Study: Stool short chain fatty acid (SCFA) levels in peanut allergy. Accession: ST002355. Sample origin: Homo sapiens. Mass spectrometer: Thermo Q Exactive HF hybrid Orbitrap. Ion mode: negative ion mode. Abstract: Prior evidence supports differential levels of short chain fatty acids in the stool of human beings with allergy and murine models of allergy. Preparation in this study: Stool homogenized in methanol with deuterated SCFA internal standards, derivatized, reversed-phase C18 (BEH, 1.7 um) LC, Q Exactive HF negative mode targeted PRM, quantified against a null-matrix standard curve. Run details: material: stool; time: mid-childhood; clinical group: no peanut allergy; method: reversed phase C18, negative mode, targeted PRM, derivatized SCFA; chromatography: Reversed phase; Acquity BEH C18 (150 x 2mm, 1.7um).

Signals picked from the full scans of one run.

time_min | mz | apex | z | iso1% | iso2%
6.91 | 277.0970 | 2.0e4 | - | - | -
6.91 | 180.9290 | 1.4e4 | - | - | -
6.91 | 356.8311 | 1.3e4 | - | - | -
6.92 | 313.0294 | 3.1e4 | - | - | -
6.92 | 174.9138 | 2.8e4 | - | - | -
6.92 | 356.0741 | 2.5e4 | - | - | -
6.92 | 313.9905 | 2.3e4 | - | - | -
6.92 | 246.9652 | 2.1e4 | - | - | -
6.92 | 252.0750 | 1.8e4 | - | - | -
6.92 | 320.0238 | 1.5e4 | - | - | -
6.92 | 411.8941 | 1.2e4 | - | - | -
6.92 | 260.0445 | 2.8e4 | - | - | -
6.92 | 211.0917 | 2.7e4 | - | - | -
6.92 | 170.9848 | 1.9e4 | - | - | -
6.93 | 275.0939 | 2.9e4 | - | - | -
6.93 | 352.9957 | 2.0e4 | - | - | -
6.93 | 390.8750 | 1.5e4 | - | - | -
6.93 | 249.0125 | 1.2e4 | - | - | -
6.94 | 241.8826 | 1.9e4 | - | - | -
6.94 | 402.8992 | 1.0e4 | - | - | -
6.94 | 180.8126 | 9.5e3 | - | - | -
6.94 | 458.1618 | 2.4e4 | - | - | -
6.94 | 314.9244 | 1.1e4 | - | - | -
6.94 | 191.9298 | 9.9e3 | - | - | -
6.95 | 204.9664 | 1.3e4 | - | - | -
6.95 | 229.8742 | 1.0e4 | - | - | -
6.95 | 165.0662 | 1.0e4 | - | - | -
6.95 | 407.8728 | 8.3e3 | - | - | -
6.95 | 329.8389 | 6.5e3 | - | - | -
6.95 | 307.8564 | 1.8e4 | - | - | -
6.95 | 181.0158 | 1.4e4 | - | - | -
6.95 | 218.3206 | 1.2e4 | - | - | -
6.95 | 157.0498 | 1.0e4 | - | - | -
6.95 | 380.9232 | 8.7e3 | - | - | -
6.95 | 242.8750 | 8.5e3 | - | - | -
6.95 | 159.1019 | 7.3e3 | - | - | -
6.95 | 228.9635 | 7.1e3 | - | - | -
6.95 | 390.8925 | 5.6e3 | - | - | -
6.96 | 174.9967 | 2.6e4 | - | - | -
6.96 | 235.9908 | 1.3e4 | - | - | -
6.96 | 166.9259 | 1.2e4 | - | - | -
6.96 | 199.8990 | 1.0e4 | - | - | -
6.96 | 214.8918 | 9.3e3 | - | - | -
6.96 | 166.0135 | 7.3e3 | - | - | -
6.96 | 154.0138 | 5.4e3 | - | - | -
6.96 | 178.9936 | 5.0e3 | - | - | -
6.96 | 191.9314 | 9.2e3 | - | - | -
6.96 | 305.9717 | 8.3e3 | - | - | -
6.96 | 186.9334 | 8.3e3 | - | - | -
6.96 | 308.9592 | 8.3e3 | - | - | -
6.96 | 188.1005 | 8.1e3 | - | - | -
6.96 | 287.0638 | 7.9e3 | - | - | -
6.96 | 244.9397 | 7.6e3 | - | - | -
6.97 | 312.9357 | 1.1e4 | - | - | -
6.97 | 154.8977 | 9.5e3 | - | - | -
6.97 | 325.9068 | 6.2e3 | - | - | -
6.97 | 207.9758 | 6.0e3 | - | - | -
6.97 | 181.9371 | 9.2e3 | - | - | -
6.97 | 274.9606 | 7.4e3 | - | - | -
6.97 | 295.8820 | 6.4e3 | - | - | -
6.97 | 310.1050 | 6.3e3 | - | - | -
6.98 | 190.8880 | 8.9e3 | - | - | -
6.98 | 316.8748 | 8.7e3 | - | - | -
6.98 | 172.9820 | 6.8e3 | - | - | -
6.98 | 252.9968 | 1.4e4 | - | - | -
6.98 | 456.8622 | 7.4e3 | - | - | -
6.98 | 244.8883 | 5.5e3 | - | - | -
6.98 | 334.8810 | 5.5e3 | - | - | -
6.98 | 220.9127 | 5.4e3 | - | - | -
6.98 | 332.9377 | 5.1e3 | - | - | -
6.98 | 167.0706 | 4.9e3 | - | - | -
6.99 | 174.9148 | 2.1e4 | - | - | -
6.99 | 305.0896 | 6.7e3 | - | - | -
6.99 | 481.8773 | 5.6e3 | - | - | -
6.99 | 300.9195 | 5.1e3 | - | - | -
6.99 | 180.9292 | 1.0e4 | - | - | -
6.99 | 365.8893 | 8.3e3 | - | - | -
6.99 | 396.8825 | 5.9e3 | - | - | -
6.99 | 234.9342 | 5.4e3 | - | - | -
6.99 | 243.1239 | 5.2e3 | - | - | -
6.99 | 268.8688 | 5.0e3 | - | - | -
7.00 | 196.9463 | 9.0e3 | - | - | -
7.00 | 164.0459 | 7.1e3 | - | - | -
7.00 | 268.0943 | 6.1e3 | - | - | -
7.00 | 301.0309 | 5.6e3 | - | - | -
7.00 | 231.1237 | 4.8e3 | - | - | -
7.00 | 174.9956 | 2.2e4 | - | - | -
7.00 | 196.8847 | 5.0e3 | - | - | -
7.01 | 307.8909 | 1.5e4 | - | - | -
7.01 | 166.0138 | 7.3e3 | - | - | -
7.01 | 222.9835 | 6.7e3 | - | - | -
7.02 | 213.0555 | 1.3e4 | - | - | -
7.02 | 264.9096 | 5.0e3 | - | - | -
7.02 | 273.9187 | 1.2e4 | - | - | -
7.02 | 223.9019 | 7.1e3 | - | - | -
7.02 | 339.9107 | 6.9e3 | - | - | -
7.03 | 174.9150 | 2.1e4 | - | - | -
7.03 | 235.8614 | 1.1e4 | - | - | -
7.03 | 323.9386 | 6.1e3 | - | - | -
7.03 | 180.0409 | 5.2e3 | - | - | -
7.03 | 240.9030 | 4.9e3 | - | - | -
7.03 | 342.9480 | 7.8e3 | - | - | -
7.03 | 271.9022 | 6.1e3 | - | - | -
7.03 | 207.8774 | 5.6e3 | - | - | -
7.03 | 492.8064 | 5.3e3 | - | - | -
7.03 | 325.1847 | 4.8e3 | - | - | -
7.04 | 199.8993 | 1.0e4 | - | - | -
7.04 | 174.0015 | 8.8e3 | - | - | -
7.04 | 276.9801 | 5.2e3 | - | - | -
7.04 | 335.1003 | 8.1e3 | - | - | -
7.04 | 288.9150 | 6.2e3 | - | - | -
7.04 | 270.9488 | 6.0e3 | - | - | -
7.04 | 249.9050 | 5.8e3 | - | - | -
7.04 | 366.8879 | 5.0e3 | - | - | -
7.04 | 442.1488 | 1.4e4 | - | - | -
7.04 | 181.0160 | 1.3e4 | - | - | -
7.04 | 330.0503 | 1.1e4 | - | - | -
7.04 | 202.9606 | 9.2e3 | - | - | -
7.04 | 218.9702 | 7.6e3 | - | - | -
7.04 | 301.9346 | 7.2e3 | - | - | -
7.04 | 171.0194 | 7.2e3 | - | - | -
7.04 | 296.1447 | 6.6e3 | - | - | -
7.04 | 411.8554 | 6.2e3 | - | - | -
7.05 | 162.0189 | 1.6e4 | - | - | -
7.05 | 357.0694 | 1.7e4 | - | - | -
7.05 | 173.1178 | 5.5e3 | - | - | -
7.05 | 160.8413 | 5.2e3 | - | - | -
7.06 | 341.0895 | 1.3e4 | - | - | -
7.06 | 340.0790 | 1.1e4 | - | - | -
7.06 | 298.8877 | 6.4e3 | - | - | -
7.06 | 161.8933 | 5.8e3 | - | - | -
7.06 | 183.9127 | 5.4e3 | - | - | -
7.06 | 174.9968 | 2.5e4 | - | - | -
7.06 | 182.9212 | 1.2e4 | - | - | -
7.06 | 199.8991 | 1.0e4 | - | - | -
7.06 | 221.9027 | 9.5e3 | - | - | -
7.06 | 226.9275 | 8.8e3 | - | - | -
7.06 | 389.8922 | 7.4e3 | - | - | -
7.07 | 410.8786 | 5.8e3 | - | - | -
7.07 | 185.0062 | 5.4e3 | - | - | -
7.08 | 379.0902 | 2.9e4 | 1 | 19 | -
7.08 | 314.0787 | 9.3e3 | - | - | -
7.08 | 452.0696 | 8.7e3 | - | - | -
7.08 | 446.0526 | 8.4e3 | - | - | -
7.08 | 363.8700 | 7.4e3 | - | - | -
7.08 | 272.9545 | 7.2e3 | - | - | -
7.08 | 166.9072 | 6.5e3 | - | - | -
7.08 | 242.8755 | 6.4e3 | - | - | -
7.08 | 169.0864 | 5.0e3 | - | - | -
7.08 | 430.0874 | 2.1e4 | - | - | -
7.08 | 267.8871 | 6.1e3 | - | - | -
7.08 | 295.8821 | 5.4e3 | - | - | -
7.09 | 444.8917 | 5.6e3 | - | - | -
7.09 | 292.8708 | 5.5e3 | - | - | -
7.09 | 173.0813 | 1.2e4 | - | - | -
7.09 | 461.0174 | 6.4e3 | - | - | -
7.09 | 310.1050 | 5.1e3 | - | - | -
7.10 | 287.0448 | 1.4e4 | - | - | -
7.10 | 365.8895 | 1.1e4 | - | - | -
7.10 | 241.0389 | 8.1e3 | - | - | -
7.10 | 265.9109 | 7.8e3 | - | - | -
7.10 | 223.0283 | 5.8e3 | - | - | -
7.10 | 378.0883 | 5.5e3 | - | - | -
7.11 | 261.8927 | 5.4e3 | - | - | -
7.11 | 160.8413 | 5.1e3 | - | - | -
7.12 | 199.8993 | 9.1e3 | - | - | -
7.12 | 308.9075 | 5.3e3 | - | - | -
7.12 | 333.8953 | 5.2e3 | - | - | -
7.12 | 231.9555 | 6.3e3 | - | - | -
7.12 | 276.9800 | 5.2e3 | - | - | -
7.12 | 196.8847 | 5.1e3 | - | - | -
7.13 | 325.1848 | 6.1e3 | - | - | -
7.13 | 453.9271 | 4.9e3 | - | - | -
7.13 | 269.9064 | 7.9e3 | - | - | -
7.13 | 323.9387 | 5.6e3 | - | - | -
7.14 | 366.8880 | 5.4e3 | - | - | -
7.14 | 227.0925 | 1.7e4 | - | - | -
7.14 | 391.8974 | 4.8e3 | - | - | -
7.15 | 235.8616 | 1.2e4 | - | - | -
7.15 | 381.0291 | 6.6e3 | - | - | -
7.15 | 384.8630 | 6.2e3 | - | - | -
7.15 | 181.0172 | 5.9e3 | - | - | -
7.15 | 354.8970 | 5.7e3 | - | - | -
7.15 | 298.8877 | 5.0e3 | - | - | -
7.15 | 292.8708 | 4.9e3 | - | - | -
7.16 | 174.9141 | 2.4e4 | - | - | -
7.16 | 362.1477 | 1.7e4 | - | - | -
7.16 | 180.9293 | 1.2e4 | - | - | -
7.16 | 384.8755 | 5.6e3 | - | - | -
7.16 | 207.8775 | 5.5e3 | - | - | -
7.16 | 160.9348 | 5.3e3 | - | - | -
7.16 | 292.9093 | 1.2e4 | - | - | -
7.16 | 248.8911 | 4.9e3 | - | - | -
7.17 | 242.8755 | 7.2e3 | - | - | -
7.17 | 239.1289 | 5.9e3 | - | - | -
7.17 | 355.8557 | 5.6e3 | - | - | -
7.18 | 214.9484 | 6.4e3 | - | - | -
7.19 | 339.9098 | 7.6e3 | - | - | -
7.19 | 441.0148 | 4.9e3 | - | - | -
7.19 | 180.0409 | 2.8e4 | - | - | -
